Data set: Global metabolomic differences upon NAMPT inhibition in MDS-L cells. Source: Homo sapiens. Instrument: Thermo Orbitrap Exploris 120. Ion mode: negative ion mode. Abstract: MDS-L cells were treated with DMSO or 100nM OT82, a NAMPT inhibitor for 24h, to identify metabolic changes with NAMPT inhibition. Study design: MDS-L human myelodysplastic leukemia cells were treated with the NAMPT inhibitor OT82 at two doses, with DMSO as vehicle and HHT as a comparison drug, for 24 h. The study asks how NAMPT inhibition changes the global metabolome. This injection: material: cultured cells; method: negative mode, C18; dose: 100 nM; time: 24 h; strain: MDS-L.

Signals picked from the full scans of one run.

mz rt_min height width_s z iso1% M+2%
345.192 2.00 7.6e4 12 - - -
641.091 2.00 7.2e4 23 - - -
411.203 2.00 6.3e4 3 - - -
426.187 2.00 6.0e4 4 - - -
95.025 2.00 5.9e4 6 - - -
383.208 2.00 5.1e4 4 - - -
459.260 2.00 4.7e4 2 - - -
135.045 2.00 4.7e4 2 - - -
117.020 2.00 4.5e4 4 - - -
433.208 2.00 4.1e4 3 - - -
669.297 2.01 2.0e5 2 - - -
156.991 2.01 1.7e5 24 - - -
387.239 2.01 1.0e5 2 - - -
145.051 2.01 7.4e4 7 - - -
413.218 2.01 6.3e4 13 - - -
345.228 2.01 6.2e4 6 - - -
487.255 2.01 4.8e4 4 - - -
153.092 2.01 3.5e4 2 - - -
180.957 2.01 1.5e5 11 - - -
136.863 2.01 1.3e5 2 - - -
347.094 2.01 1.1e5 11 - - -
389.237 2.01 7.1e4 12 - - -
447.224 2.01 5.9e4 3 - - -
747.566 2.01 4.8e4 4 - - -
437.347 2.01 2.8e5 14 - - -
152.035 2.01 1.5e5 3 - - -
105.955 2.01 8.5e4 9 - - -
762.585 2.01 8.5e4 13 - - -
129.976 2.01 5.7e4 6 - - -
243.087 2.01 5.6e4 4 - - -
803.563 2.01 5.5e4 4 - - -
395.239 2.01 4.9e4 5 - - -
503.108 2.01 4.9e4 6 - - -
464.269 2.01 4.7e4 2 - - -
225.796 2.02 2.8e5 9 - - -
214.833 2.02 2.2e5 8 - - -
389.274 2.02 1.5e5 3 - - -
412.299 2.02 1.5e5 9 - - -
483.261 2.02 6.9e4 8 - - -
734.554 2.02 6.4e4 7 - - -
